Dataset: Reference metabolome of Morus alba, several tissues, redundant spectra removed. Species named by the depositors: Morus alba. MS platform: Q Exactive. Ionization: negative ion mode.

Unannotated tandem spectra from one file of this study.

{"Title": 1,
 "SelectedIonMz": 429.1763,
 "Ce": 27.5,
 "mz_values": [59.0125,429.1769,71.0125,101.0233,399.1659,89.0232,113.0234,85.0283,119.0339,73.0282,135.0265,161.0445,83.0126,179.0164,225.1494,95.0125,179.0552,400.1710,72.9920,207.1380,55.0177,57.0333,58.0047,99.0076,87.0075],
 "intensity_values": [999,575,313,248,230,223,121,111,102,95,44,35,34,29,27,26,24,24,23,23,22,22,22,21,20]}

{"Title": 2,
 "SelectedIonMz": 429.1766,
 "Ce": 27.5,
 "mz_values": [59.0125,135.0264,179.0165,71.0125,101.0233,73.0282,89.0232],
 "intensity_values": [999,73,73,39,22,21,21]}

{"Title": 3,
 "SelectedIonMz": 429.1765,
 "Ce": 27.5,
 "mz_values": [59.0125,249.1127,89.0231,71.0125,205.1226,101.0231,119.0337,113.0232,161.1326,85.0282,429.1717,179.0547,99.0438,250.1162,143.0339,87.0074,161.0446],
 "intensity_values": [999,372,357,316,290,176,150,140,132,57,53,44,38,35,34,31,27]}

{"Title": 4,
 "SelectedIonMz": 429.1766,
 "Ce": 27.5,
 "mz_values": [59.0125,205.1228,89.0232,249.1133,71.0125,101.0233,119.0339,161.1327,113.0233,429.1733,179.0554,85.0282,99.0441,95.0127,267.0663,161.0445,58.0046,72.9916,187.1118,143.0336,250.1159,111.0438,206.1260,83.0126,73.0281,87.0075],
 "intensity_values": [999,536,519,513,492,261,242,222,186,99,83,79,59,44,43,39,34,34,33,31,31,30,30,28,27,24]}

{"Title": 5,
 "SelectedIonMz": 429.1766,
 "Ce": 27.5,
 "mz_values": [59.0125,267.1237,223.1333,71.0125,89.0231,101.0232,113.0233,119.0340,187.1121,153.0183,161.0964,85.0282,107.0495,87.0074,73.0282,205.1230,387.2037,83.0125,161.1328,189.0919,109.0286,224.1374,161.0448,249.1137],
 "intensity_values": [999,290,258,154,109,69,53,49,49,48,44,38,34,32,29,29,26,25,23,23,22,22,20,20]}

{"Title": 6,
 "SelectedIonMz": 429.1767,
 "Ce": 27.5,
 "mz_values": [59.0125,249.1130,205.1227,89.0232,71.0125,101.0232,161.1326,429.1739,113.0234,119.0340,85.0282,73.0282,99.0440,250.1155,173.0446,179.0551,87.0076,161.0448,255.0295,72.9917,58.0046,153.0182,83.0127,206.1261],
 "intensity_values": [999,551,318,289,275,164,158,130,114,111,62,39,34,31,30,30,26,26,26,24,23,23,20,20]}

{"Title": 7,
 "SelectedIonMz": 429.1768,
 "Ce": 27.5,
 "mz_values": [59.0125,223.1335,71.0126,267.1237,89.0232,101.0232,113.0231,187.1123,387.2026,205.1231,161.0966,85.0282,249.1132,119.0337,369.1911,73.0282,161.1330,87.0075,189.0913,83.0126,107.0493,95.0127,162.0557],
 "intensity_values": [999,244,206,200,146,94,84,73,65,56,55,52,52,47,45,42,38,34,30,28,25,20,20]}

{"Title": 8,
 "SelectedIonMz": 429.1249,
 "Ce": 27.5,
 "mz_values": [87.0075,59.0125,71.0125,249.0770,191.0557,135.0440,115.0025,205.0864,207.0656,72.9918,165.0549,89.0232,101.0232,341.1082,187.0753,107.0491,163.0391,85.0281,113.0232,164.0470,119.0338,267.0871,78.9578,109.0285,151.0261],
 "intensity_values": [999,79,75,66,65,64,63,59,50,49,41,38,37,37,33,31,31,30,27,26,23,23,22,20,20]}

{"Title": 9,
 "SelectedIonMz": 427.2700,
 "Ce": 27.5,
 "mz_values": [59.0125,235.1706,293.2132,275.2028,96.9586,93.0334,173.0445,135.0448,60.0892,92.9269,273.8078],
 "intensity_values": [999,48,48,39,34,25,25,22,20,20,20]}

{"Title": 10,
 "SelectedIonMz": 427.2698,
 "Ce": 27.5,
 "mz_values": [59.0125,61.9870,293.2126,96.9588,311.2229,119.9460,275.2009,329.1732,71.0667,307.1920,91.0390],
 "intensity_values": [999,152,105,73,73,39,33,33,29,24,23]}

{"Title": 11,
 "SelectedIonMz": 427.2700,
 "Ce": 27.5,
 "mz_values": [59.0125,293.2115,99.9247,118.8988,275.2022,311.2229,71.0126,191.0558,61.9871,171.1026,134.8938],
 "intensity_values": [999,56,49,39,36,36,25,24,23,22,20]}

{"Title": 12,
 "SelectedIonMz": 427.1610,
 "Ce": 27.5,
 "mz_values": [137.0234,93.0333,59.0125,135.0442,138.0268,427.1591,94.0367],
 "intensity_values": [999,576,45,41,41,34,20]}

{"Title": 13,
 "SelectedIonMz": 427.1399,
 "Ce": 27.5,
 "mz_values": [135.0442,153.0548,229.0866,109.0284,67.0176,91.0542,137.0234,161.0238,273.0771,93.0334,59.0125,123.0440,383.1495,273.1133,136.0474,175.0755,65.0384,191.0553,230.0903,177.0542,237.0919,199.0761],
 "intensity_values": [999,358,323,205,97,79,73,72,69,65,63,53,50,48,46,30,28,28,27,24,21,20]}

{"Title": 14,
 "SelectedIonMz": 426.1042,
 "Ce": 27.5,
 "mz_values": [191.0554,234.0403,426.1038,178.0503,93.0334,216.0294,173.0448,252.0512,163.0757,85.0281,72.9918,163.0389,151.0391,190.0502,137.0236,192.0585,87.0074,153.0183,193.0863,408.0947,189.0187,70.8993,109.0282,247.0457,59.0124,135.0446,160.0392,162.0556],
 "intensity_values": [999,199,143,118,114,109,104,99,89,81,72,66,59,51,48,48,47,40,39,38,34,31,31,29,28,28,26,26]}

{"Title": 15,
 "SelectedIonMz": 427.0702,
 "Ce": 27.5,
 "mz_values": [427.0701,191.0553,209.0271,161.0235,235.0065,135.0442,175.0392,163.0392,253.0176,93.0333,59.0125,85.0282,191.0181,147.0443,123.0442,71.0125,193.0863,87.0073,210.0301,173.0447,175.0752,192.0580,216.9957,111.0441,101.0230,223.0970,223.0610,149.0237],
 "intensity_values": [999,833,662,290,239,222,170,158,138,121,119,96,84,63,56,53,53,51,40,38,37,36,35,31,24,24,23,21]}

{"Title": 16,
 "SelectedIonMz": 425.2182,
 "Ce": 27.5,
 "mz_values": [309.2070,171.1018,71.0126,291.1967,137.0963,115.0025,72.9918,407.2068,310.2104,119.0856,343.2486,193.0838,201.1129,273.1852,133.0134,70.1024,292.2003,172.1050,59.0124,135.0804,425.2188,69.0332,138.0993,151.1115,247.2050],
 "intensity_values": [999,826,657,489,340,209,196,83,81,80,74,67,63,61,58,55,52,47,40,38,37,33,24,22,22]}

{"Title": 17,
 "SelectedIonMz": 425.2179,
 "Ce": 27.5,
 "mz_values": [115.0026,71.0126,425.2185,327.2180,115.9197,116.9272,59.0126,99.9246,291.1958,309.2072,70.0266,171.1014,211.1340,116.0062,137.0965,85.0283,135.0445,137.0236],
 "intensity_values": [999,913,433,141,91,78,77,65,63,63,56,52,30,25,22,20,20,20]}

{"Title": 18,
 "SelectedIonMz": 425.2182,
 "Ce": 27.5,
 "mz_values": [309.2072,71.0125,59.0125,115.0026,291.1967,133.0134,310.2107,72.9918,139.1123,213.1118,69.9507],
 "intensity_values": [999,335,218,180,143,100,93,88,39,25,23]}

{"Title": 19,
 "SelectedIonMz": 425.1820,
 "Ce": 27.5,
 "mz_values": [201.1280,59.0125,245.1182,425.1826,71.0126,89.0232,186.1045,101.0232,119.0341,113.0234,85.0283,119.0490,171.0808,163.0394,202.1316,185.0965,159.1174,145.0648,246.1222,72.9919,199.1122,58.0047,117.0698,95.0126,83.0125,73.0281,83.0490,119.0857],
 "intensity_values": [999,869,553,530,470,362,315,248,144,143,118,105,99,82,64,58,53,46,45,44,44,39,32,30,29,28,28,25]}

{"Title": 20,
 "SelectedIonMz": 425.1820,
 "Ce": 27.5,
 "mz_values": [201.1279,245.1180,59.0125,186.1043,425.1823,89.0232,71.0126,101.0232,119.0339,113.0233,171.0807,202.1311,199.1124,185.0963,85.0283,246.1214,159.1167,145.0649,83.0488,117.0700,187.1075],
 "intensity_values": [999,686,423,276,274,256,246,120,99,90,70,65,55,50,46,42,40,35,31,26,23]}

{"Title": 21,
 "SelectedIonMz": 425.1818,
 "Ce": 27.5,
 "mz_values": [201.1279,59.0125,245.1181,89.0232,71.0126,186.1043,425.1822,101.0232,119.0339,113.0233,171.0807,85.0282,185.0965,202.1311,159.1174,145.0650,199.1126,58.0047,246.1220,72.9919,83.0491,119.0856,179.0557,117.0701,143.0342,95.0126,131.0344,187.1084],
 "intensity_values": [999,953,803,529,483,364,251,239,194,174,117,108,79,71,55,53,52,45,45,40,38,37,35,32,30,23,21,21]}

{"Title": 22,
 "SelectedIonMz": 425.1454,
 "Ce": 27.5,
 "mz_values": [137.0234,93.0333,138.0267],
 "intensity_values": [999,727,39]}

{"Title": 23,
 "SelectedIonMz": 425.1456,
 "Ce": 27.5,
 "mz_values": [203.0708,59.0125,73.0282,71.0126,101.0232,201.1279,425.1408,201.0550,245.1180,187.0392,83.0126,89.0232,204.0746,175.0757,157.0650,113.0233,186.1042,85.0283,161.0445],
 "intensity_values": [999,390,303,222,201,139,115,86,79,73,72,68,66,64,62,46,40,27,20]}

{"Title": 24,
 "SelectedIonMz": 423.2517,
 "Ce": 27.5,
 "mz_values": [255.2326,78.9578,110.9842,167.0107,423.2513,256.2363,185.0211],
 "intensity_values": [999,178,115,115,110,92,27]}

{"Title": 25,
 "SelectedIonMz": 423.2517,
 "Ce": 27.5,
 "mz_values": [255.2326,78.9578,423.2528,167.0105,256.2369,110.9841,185.0215,152.9948],
 "intensity_values": [999,134,119,101,89,88,33,22]}

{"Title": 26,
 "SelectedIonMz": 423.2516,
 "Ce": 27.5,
 "mz_values": [255.2328,423.2518,78.9578,167.0106,256.2362,110.9842,185.0214],
 "intensity_values": [999,144,116,99,98,89,26]}

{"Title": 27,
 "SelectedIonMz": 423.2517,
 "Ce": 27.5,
 "mz_values": [255.2328,78.9578,423.2522,167.0107,110.9842,256.2362,185.0211],
 "intensity_values": [999,132,113,104,94,84,23]}

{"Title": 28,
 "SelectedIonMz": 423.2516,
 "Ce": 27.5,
 "mz_values": [255.2326,256.2362,423.2516,78.9577,167.0107,110.9842,185.0213],
 "intensity_values": [999,104,100,93,69,55,24]}

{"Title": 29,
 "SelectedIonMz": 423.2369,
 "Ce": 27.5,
 "mz_values": [341.2331,264.0979,193.0840,171.1017,225.1491,97.0647,193.1225,59.0125,342.2374,363.2092,97.0282,215.1051,99.9247,233.1162,243.1600,84.0205,279.1207,95.0489,309.1323,423.2412,61.9870,232.1078,247.1310,211.1336,255.2327,125.0965,345.2039,69.0333],
 "intensity_values": [999,347,274,268,216,170,145,144,122,115,107,93,83,82,77,73,64,56,51,46,41,32,32,31,31,28,28,27]}

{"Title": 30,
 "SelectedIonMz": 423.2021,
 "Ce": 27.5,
 "mz_values": [115.0026,71.0126,171.1019,341.2329,193.0838,97.0284,363.1228,59.0124,307.1912,96.9685,423.2026,125.0960,84.0204,269.0706,198.9825,289.1814,116.0061,135.0805,201.1128,267.1231,75.0074],
 "intensity_values": [999,412,96,91,65,53,44,43,43,42,37,36,35,31,30,29,23,23,22,21,20]}

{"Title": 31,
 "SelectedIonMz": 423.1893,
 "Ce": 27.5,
 "mz_values": [243.1235,73.0282,59.0125,423.1879,199.1333,71.0126,125.0962,89.0232,244.1276,181.1225,169.0862,101.0232,113.0232,119.0339,85.0281,225.1124],
 "intensity_values": [999,493,308,234,186,124,91,86,75,46,42,37,34,33,23,21]}

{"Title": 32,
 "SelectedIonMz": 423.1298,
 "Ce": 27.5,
 "mz_values": [59.0125,71.0125,121.0284,233.1027,423.1299,113.0233,335.1293,83.0126,85.0282,101.0233,123.0441,381.1189,73.0283,125.0232,89.0597,109.0284,95.0129,81.0334,96.9590,89.0234,135.0439,199.0758,161.0449,97.0283,87.0439,69.0334,191.0552,115.9194],
 "intensity_values": [999,519,439,413,328,126,124,112,98,81,77,71,58,56,48,45,41,38,37,33,33,31,30,29,28,26,23,22]}

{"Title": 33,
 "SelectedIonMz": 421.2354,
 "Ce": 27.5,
 "mz_values": [253.2170,254.2205,185.0211,78.9578,110.9840,421.2346],
 "intensity_values": [999,88,55,47,43,39]}

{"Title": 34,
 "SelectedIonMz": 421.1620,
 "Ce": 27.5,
 "mz_values": [59.0125,241.1080,421.1606,101.0232,277.1223,71.0125,146.0813,197.1178,89.0231,377.1815,191.0553,73.0282,113.0235,167.0706,85.0282,119.0340,187.0966,403.2336,215.1283,83.0126,179.1069,173.0444,93.0333,71.0489,72.9919,87.0076,123.0807,57.0332],
 "intensity_values": [999,672,497,366,364,362,305,302,293,148,138,128,121,120,118,102,99,83,66,56,56,53,48,47,46,41,41,40]}

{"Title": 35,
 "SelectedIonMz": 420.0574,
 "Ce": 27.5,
 "mz_values": [61.9870,159.0442,109.0284,59.0125,269.0816,147.0444],
 "intensity_values": [999,71,52,37,27,20]}

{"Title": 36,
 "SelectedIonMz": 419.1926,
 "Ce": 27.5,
 "mz_values": [59.0125,71.0127,419.1877,151.0395,389.1598,191.0552,257.0452,257.0820,101.0235,73.0282,85.0284,93.0335,175.0397,109.0285,89.0233,113.0236,231.1232,173.0447,190.0632,205.0867,135.0445,83.0126,87.0073,137.0231,191.0706,377.1815,161.0447,189.0546],
 "intensity_values": [999,236,224,215,207,140,136,115,110,86,80,79,69,64,63,56,55,53,52,47,45,44,43,43,39,39,37,35]}

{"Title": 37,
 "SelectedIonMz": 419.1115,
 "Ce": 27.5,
 "mz_values": [59.0125,155.0260,71.0125,191.0553,101.0232,85.0282,173.0448,93.0336],
 "intensity_values": [999,469,49,38,32,29,22,21]}

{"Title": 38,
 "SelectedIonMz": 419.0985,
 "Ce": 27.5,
 "mz_values": [108.0206,152.0106,419.0970,153.0186,109.0288,59.0126,121.0287,71.0125,151.0395,191.0556,101.0234,135.0440,85.0283],
 "intensity_values": [999,568,512,200,171,103,41,32,31,23,22,21,20]}

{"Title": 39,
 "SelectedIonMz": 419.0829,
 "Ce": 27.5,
 "mz_values": [191.0554,85.0282,93.0334,153.0185,59.0125,137.0233,209.0082,173.0448,109.0288,227.0194,72.9918,183.0287,87.0075,67.0175,71.0124,111.0439,192.0584,81.0333,165.0185,127.0391,139.0389,125.0229,83.0488,155.0340,121.0284,190.9977,181.0123,135.0444],
 "intensity_values": [999,198,188,185,115,96,96,95,94,84,74,73,69,58,58,55,55,52,49,48,47,46,43,42,41,38,32,30]}

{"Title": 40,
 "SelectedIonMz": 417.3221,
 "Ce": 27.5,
 "mz_values": [104.8862,229.3864,62.4374,51.3154,67.1421,53.6790],
 "intensity_values": [999,950,900,897,890,878]}

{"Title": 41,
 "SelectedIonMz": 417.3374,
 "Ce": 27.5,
 "mz_values": [135.0441,417.3374,402.3138,107.0492,69.9374,161.0602,148.0520,136.0476],
 "intensity_values": [999,450,114,111,56,52,34,32]}

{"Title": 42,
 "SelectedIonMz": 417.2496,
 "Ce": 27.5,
 "mz_values": [71.0126,59.0125,101.0233,89.0232,85.0283,161.0448,113.0233,73.0282,417.2513,119.0340,83.0126,99.0076,95.0127,55.0176,159.0292,57.0332,72.9919,143.0340,87.0077,179.0556,58.0047,181.0501,166.0263,255.1969,87.0441,125.0237,131.0340,137.0232],
 "intensity_values": [999,930,645,424,408,366,364,244,232,173,103,93,73,66,66,63,56,50,45,42,34,32,24,23,21,20,20,20]}

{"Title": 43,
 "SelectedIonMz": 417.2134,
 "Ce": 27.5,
 "mz_values": [59.0125,111.0805,125.0961,173.0811,187.0968,417.2126,247.1181,261.1337,83.0490,191.0550,97.0648,57.0334,71.0125,135.0442,123.0803,112.0839,101.0233,109.0646,129.0912,181.0508,143.1062,166.0263,109.0283],
 "intensity_values": [999,591,567,523,450,436,158,118,77,70,64,56,44,38,35,33,26,24,24,24,22,22,20]}

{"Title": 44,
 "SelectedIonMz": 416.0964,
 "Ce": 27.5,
 "mz_values": [75.0074,87.0075,89.0231,59.0125,71.0125,72.9917,179.0548,101.0233,113.0233,110.0237,68.0129,380.1201,98.0236,164.0346,362.1093,134.0237,141.0183,182.0453,416.0952,161.0445,152.0341,122.0237,99.0074,341.1082,94.0285,85.0282,119.0334,111.0073],
 "intensity_values": [999,891,638,609,490,328,327,324,319,276,267,262,248,238,230,214,202,199,195,189,187,183,166,141,140,125,104,97]}

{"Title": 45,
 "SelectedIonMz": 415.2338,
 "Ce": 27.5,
 "mz_values": [59.0125,71.0126,113.0234,89.0232,101.0233,85.0282,73.0282,119.0340,191.0560,415.2377,87.0076],
 "intensity_values": [999,170,83,81,73,52,41,27,24,21,20]}

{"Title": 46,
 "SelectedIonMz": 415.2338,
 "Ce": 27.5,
 "mz_values": [59.0125,71.0125,101.0233,89.0232,113.0233,85.0282,355.2497,73.0283,119.0341,373.1879,161.0447,57.0332,373.2624,93.0335,137.0239,135.0447,109.0286,191.0554],
 "intensity_values": [999,156,120,89,73,70,52,49,34,31,30,27,26,24,24,21,20,20]}

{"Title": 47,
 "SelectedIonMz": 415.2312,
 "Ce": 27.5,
 "mz_values": [337.2171,77.0054,338.2204,415.2310,74.9897,309.2234,59.0124,163.1120,187.1117],
 "intensity_values": [999,749,132,99,66,30,24,24,23]}

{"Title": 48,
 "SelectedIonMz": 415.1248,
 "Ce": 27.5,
 "mz_values": [415.1235,108.0206,109.0285,152.0106,153.0186,75.0074,59.0126,73.0282,137.0236,71.0125,371.0976,85.0282,147.0290,117.0544,89.0231,101.0231,191.0556,72.9917,105.0182,253.0709,113.0234,173.0444,93.0333,95.0127,99.0074,119.0338,315.0703,123.0438],
 "intensity_values": [999,753,621,621,363,184,183,125,125,119,103,63,57,52,48,47,44,41,41,39,36,31,30,29,28,25,22,21]}

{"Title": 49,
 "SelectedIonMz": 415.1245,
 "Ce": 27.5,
 "mz_values": [59.0125,151.0392,71.0126,101.0233,85.0282,113.0233,89.0232,73.0283,191.0557,93.0335,125.0234,83.0127,87.0440,121.0282],
 "intensity_values": [999,180,133,77,69,67,56,51,35,34,23,20,20,20]}

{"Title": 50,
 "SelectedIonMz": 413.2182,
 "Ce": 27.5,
 "mz_values": [59.0125,71.0126,101.0233,89.0232,73.0282,113.0235,137.0232,191.0554,85.0282,173.0449,93.0334,130.0867],
 "intensity_values": [999,89,66,51,36,34,32,31,26,24,23,20]}

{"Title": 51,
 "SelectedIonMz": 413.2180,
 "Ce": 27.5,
 "mz_values": [59.0125,122.0362,71.0126,89.0233,101.0235,85.0283],
 "intensity_values": [999,168,44,22,22,20]}
